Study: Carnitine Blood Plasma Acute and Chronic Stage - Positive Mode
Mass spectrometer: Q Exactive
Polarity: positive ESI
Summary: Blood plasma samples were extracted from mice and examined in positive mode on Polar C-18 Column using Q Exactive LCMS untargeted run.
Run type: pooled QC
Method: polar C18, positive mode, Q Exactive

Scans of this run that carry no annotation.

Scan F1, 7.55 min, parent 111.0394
m/z	relative abundance
78.9993	6
88.0047	100
97.0099	55
100.0111	6
106.0152	3

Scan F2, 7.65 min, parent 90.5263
m/z	relative abundance
65.0391	13
67.9280	7
72.0814	100

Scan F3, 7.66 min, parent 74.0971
m/z	relative abundance
56.0502	10
57.0342	5
57.0456	1
57.0706	2
74.0970	100

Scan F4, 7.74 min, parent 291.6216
m/z	relative abundance
79.0549	16
103.8897	4
116.9849	9
131.0004	8
146.9956	5
149.0963	100
223.9009	4
286.0568	4

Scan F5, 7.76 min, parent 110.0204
m/z	relative abundance
69.0454	5
72.9377	4
74.9982	4
77.9992	12
87.0044	100
90.9480	3
96.0096	11
98.0140	6
110.0201	10

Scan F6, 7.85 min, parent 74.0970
m/z	relative abundance
56.0502	11
57.0342	6
57.0706	2
70.9856	1
74.0970	100

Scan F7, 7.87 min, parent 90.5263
m/z	relative abundance
65.0051	6
65.0393	15
72.0813	100

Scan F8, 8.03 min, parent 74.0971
m/z	relative abundance
56.0502	11
57.0342	5
57.0706	2
69.9066	2
74.0970	100

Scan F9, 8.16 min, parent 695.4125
m/z	relative abundance
125.0005	6
184.0730	18
219.1743	11
383.2296	5
507.0042	5
618.7471	5
618.8519	6
654.1719	5
695.4104	100

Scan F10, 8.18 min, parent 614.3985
m/z	relative abundance
55.9351	41
72.9377	12
90.9480	16
113.9639	5
113.9764	11
151.9768	4
165.9710	11
227.0516	9
275.0731	14
277.0881	9
278.0949	5
332.1404	5
334.1586	100
375.1843	30

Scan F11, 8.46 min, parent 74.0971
m/z	relative abundance
56.0502	10
57.0342	5
57.0456	1
57.0706	1
74.0970	100

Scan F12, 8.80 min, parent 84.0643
m/z	relative abundance
56.0502	100
57.0536	20
71.0866	7

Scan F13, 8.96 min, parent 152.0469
m/z	relative abundance
78.9993	7
88.0047	84
97.0099	40
100.0145	6
110.0715	4
111.0205	100
115.9643	30
116.9724	5
120.0257	5
133.9747	12
138.9801	7

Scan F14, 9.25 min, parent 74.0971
m/z	relative abundance
56.0502	10
57.0342	2
57.0706	1
58.0658	1
59.0737	1
74.0970	100

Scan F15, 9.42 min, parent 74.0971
m/z	relative abundance
56.0502	12
57.0343	2
57.0454	1
57.0707	1
58.0658	1
59.0735	1
74.0970	100

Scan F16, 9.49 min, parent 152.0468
m/z	relative abundance
78.9993	7
88.0047	78
97.0099	35
100.0146	6
110.0716	8
111.0205	100
115.9643	27
116.9723	5
120.0257	4
124.0871	4
133.9748	11
138.9801	6

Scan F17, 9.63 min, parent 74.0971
m/z	relative abundance
56.0502	13
57.0342	1
57.0706	1
58.0659	1
59.0737	1
74.0970	100

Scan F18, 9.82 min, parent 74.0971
m/z	relative abundance
56.0502	16
57.0342	1
57.0705	1
58.0658	1
59.0736	1
74.0970	100

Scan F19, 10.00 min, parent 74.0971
m/z	relative abundance
56.0502	16
57.0343	1
57.0706	1
58.0659	1
59.0737	1
74.0970	100

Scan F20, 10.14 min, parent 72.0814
m/z	relative abundance
53.0393	1
54.0346	1
55.0186	4
55.0550	22
56.0502	2
57.0581	9
70.0657	1
72.0814	100

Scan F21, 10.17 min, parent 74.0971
m/z	relative abundance
56.0502	18
57.0342	1
57.0706	1
74.0970	100

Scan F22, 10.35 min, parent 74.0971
m/z	relative abundance
56.0503	17
57.0342	2
57.0706	1
58.0659	1
74.0970	100

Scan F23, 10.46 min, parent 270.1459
m/z	relative abundance
57.0707	12
71.9742	12
110.0718	10
125.1371	8
134.0716	12
134.9518	8
147.0665	10
202.1087	10
228.1234	9
229.1196	14
229.2342	17
270.1457	100

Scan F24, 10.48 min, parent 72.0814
m/z	relative abundance
53.0394	1
54.0347	1
55.0186	4
55.0550	23
56.0502	2
57.0581	9
70.0657	1
72.0814	100

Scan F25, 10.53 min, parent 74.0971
m/z	relative abundance
56.0502	18
57.0342	2
57.0707	1
58.0658	1
59.0737	1
74.0970	100

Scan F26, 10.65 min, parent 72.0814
m/z	relative abundance
53.0393	1
54.0345	1
55.0186	4
55.0550	23
56.0502	2
57.0580	9
70.0657	1
72.0814	100

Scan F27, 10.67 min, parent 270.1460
m/z	relative abundance
56.0501	10
57.0706	11
71.0861	11
120.0556	11
147.0663	15
188.0931	11
229.1197	17
229.2352	21
243.1349	10
270.1455	100

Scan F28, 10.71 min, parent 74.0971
m/z	relative abundance
56.0502	19
57.0342	2
58.0659	1
59.0737	1
74.0970	100

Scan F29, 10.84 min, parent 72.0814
m/z	relative abundance
53.0394	1
54.0346	1
55.0186	5
55.0550	23
56.0502	2
57.0581	10
70.0657	1
72.0814	100

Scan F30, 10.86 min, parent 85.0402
m/z	relative abundance
56.0502	10
57.0455	10
58.0659	71
68.0501	100
85.0402	93

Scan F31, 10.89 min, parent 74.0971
m/z	relative abundance
56.0502	16
57.0342	1
58.0658	1
74.0970	100

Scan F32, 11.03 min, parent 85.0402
m/z	relative abundance
56.0502	10
57.0455	11
58.0659	61
68.0501	100
85.0401	79

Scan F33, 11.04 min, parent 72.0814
m/z	relative abundance
53.0394	1
54.0346	1
55.0186	5
55.0550	23
56.0502	2
57.0580	9
70.0657	1
72.0814	100

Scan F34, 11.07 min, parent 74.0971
m/z	relative abundance
56.0502	16
57.0342	1
57.0706	1
58.0658	1
59.0736	1
74.0970	100

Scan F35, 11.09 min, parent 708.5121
m/z	relative abundance
57.0706	39
91.0546	4
251.0470	13
327.0774	100
327.1165	3
383.1392	42
439.2029	79
495.2652	59
551.3302	21
607.3909	59
663.4533	42

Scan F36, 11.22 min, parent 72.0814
m/z	relative abundance
53.0393	1
54.0346	1
55.0186	5
55.0550	23
56.0502	2
57.0580	10
70.0657	1
72.0814	100

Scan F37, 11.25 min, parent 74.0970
m/z	relative abundance
56.0502	16
57.0342	2
58.0658	1
59.0736	1
74.0970	100

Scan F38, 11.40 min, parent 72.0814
m/z	relative abundance
53.0394	1
54.0346	1
55.0186	6
55.0550	22
56.0502	2
57.0581	10
70.0658	1
72.0814	100

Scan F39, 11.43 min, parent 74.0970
m/z	relative abundance
56.0502	16
57.0342	1
58.0659	1
59.0736	1
74.0970	100

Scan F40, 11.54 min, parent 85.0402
m/z	relative abundance
56.0502	7
57.0455	8
58.0659	86
68.0501	100
85.0401	92

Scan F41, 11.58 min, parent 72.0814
m/z	relative abundance
53.0394	1
54.0347	1
55.0186	6
55.0550	23
56.0503	2
57.0581	10
70.0658	1
72.0814	100

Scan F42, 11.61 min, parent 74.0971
m/z	relative abundance
56.0502	14
57.0342	1
58.0659	1
59.0736	1
74.0970	100

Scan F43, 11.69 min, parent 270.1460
m/z	relative abundance
57.0708	11
109.0765	10
110.0718	13
147.0667	16
149.0825	10
161.0813	12
163.0969	8
187.0985	25
229.1194	28
229.2359	29
256.8113	8
270.1461	100

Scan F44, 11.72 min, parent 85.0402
m/z	relative abundance
56.0502	6
57.0455	8
58.0659	64
68.0501	100
85.0402	79

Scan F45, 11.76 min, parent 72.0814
m/z	relative abundance
53.0394	1
54.0346	1
55.0186	7
55.0550	23
56.0503	2
57.0580	10
70.0657	2
72.0814	100

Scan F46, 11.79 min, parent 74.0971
m/z	relative abundance
56.0502	16
57.0343	1
58.0659	1
59.0737	1
74.0970	100

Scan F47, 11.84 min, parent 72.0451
m/z	relative abundance
54.0346	6
55.0186	29
55.0550	100
56.0503	8
57.0581	41
70.0658	7
72.0450	69

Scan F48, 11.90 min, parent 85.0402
m/z	relative abundance
56.0502	7
57.0455	8
58.0659	73
68.0501	100
85.0402	74

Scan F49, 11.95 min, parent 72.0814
m/z	relative abundance
53.0393	1
54.0346	1
55.0186	6
55.0550	24
56.0502	2
57.0580	10
70.0658	1
72.0814	100

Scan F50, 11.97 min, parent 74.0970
m/z	relative abundance
56.0502	14
57.0343	1
58.0660	1
59.0737	1
74.0970	100

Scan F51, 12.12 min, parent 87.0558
m/z	relative abundance
59.0610	37
60.0451	9
70.0658	100
71.0046	4
87.0558	67

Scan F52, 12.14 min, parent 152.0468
m/z	relative abundance
78.9993	9
88.0046	98
97.0099	21
100.0144	7
111.0203	100
115.9641	33
116.9722	5
133.9746	14
138.9799	7

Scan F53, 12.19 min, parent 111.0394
m/z	relative abundance
78.9995	4
88.0047	100
97.0099	42
100.0120	4

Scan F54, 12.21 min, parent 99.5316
m/z	relative abundance
55.0550	70
57.0455	80
72.0449	50
72.0815	55
82.0294	52
83.0131	100
83.0495	53

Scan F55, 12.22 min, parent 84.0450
m/z	relative abundance
56.0502	20
84.0449	100

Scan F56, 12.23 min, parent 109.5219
m/z	relative abundance
72.9375	4
77.9993	17
86.0068	4
87.0044	100
96.0096	12

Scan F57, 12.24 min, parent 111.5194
m/z	relative abundance
78.9996	7
88.0047	100
89.0023	41
97.0099	55
98.0076	32
100.0117	10

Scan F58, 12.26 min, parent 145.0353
m/z	relative abundance
60.9872	5
62.9297	29
78.9976	7
97.0080	11
103.9559	12
104.0089	4
121.9663	74
122.0194	100
140.0298	8
145.0353	17

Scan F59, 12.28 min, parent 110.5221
m/z	relative abundance
72.9377	6
77.9993	13
78.9994	4
87.0045	100
88.0047	100
90.9481	4
96.0097	12
97.0099	47
99.0136	4

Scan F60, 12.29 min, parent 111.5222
m/z	relative abundance
78.9994	9
88.0048	100
89.0023	56
97.0099	69
98.0077	26
100.0115	8

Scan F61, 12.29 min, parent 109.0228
m/z	relative abundance
65.9931	4
67.0549	7
71.9409	9
74.9981	15
77.0017	14
81.0704	4
84.0033	4
86.0069	100
88.9527	4
89.0087	7
95.0121	11
98.0139	39
109.0227	6

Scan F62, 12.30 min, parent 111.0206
m/z	relative abundance
88.0047	100
97.0099	59
111.0205	5

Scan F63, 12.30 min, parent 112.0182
m/z	relative abundance
70.9583	6
79.9971	4
88.0047	5
89.0024	100
97.0098	4
98.0076	57
100.0112	6
112.0183	6

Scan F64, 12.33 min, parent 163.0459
m/z	relative abundance
80.9455	9
84.9602	15
116.9664	14
122.0193	8
128.9508	3
138.0342	8
139.9821	29
140.0298	100
158.9614	4
163.0457	60

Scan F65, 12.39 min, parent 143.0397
m/z	relative abundance
60.9872	9
78.9975	18
97.0080	33
102.0133	12
114.9650	4
118.9676	9
120.0237	100
138.0341	47

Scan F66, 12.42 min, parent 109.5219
m/z	relative abundance
72.9377	4
77.9993	13
86.0067	3
87.0045	100
96.0097	12

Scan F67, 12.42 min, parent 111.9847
m/z	relative abundance
70.9424	11
70.9584	15
88.0047	8
89.0024	100
97.0100	5
98.0076	60
107.0128	3

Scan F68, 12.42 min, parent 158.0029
m/z	relative abundance
78.9976	27
97.0080	71
106.9922	68
120.0238	7
125.0026	100
130.0080	12
148.0185	13
158.0030	4

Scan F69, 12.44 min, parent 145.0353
m/z	relative abundance
60.9872	6
62.9297	34
78.9976	6
97.0080	10
103.9559	13
104.0089	4
121.9663	86
122.0194	100
140.0298	6
145.0352	10

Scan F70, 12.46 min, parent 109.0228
m/z	relative abundance
67.0549	3
70.9424	5
71.9409	4
74.9981	8
77.0016	13
86.0068	100
95.0120	11
98.0139	12

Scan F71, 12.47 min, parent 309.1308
m/z	relative abundance
59.9310	15
69.9882	5
84.9601	7
113.9638	2
115.8653	1
184.8842	3
199.8714	3
201.8869	4
219.8974	3
257.8763	17
280.8928	3
285.8427	1
285.8706	11
309.1304	100
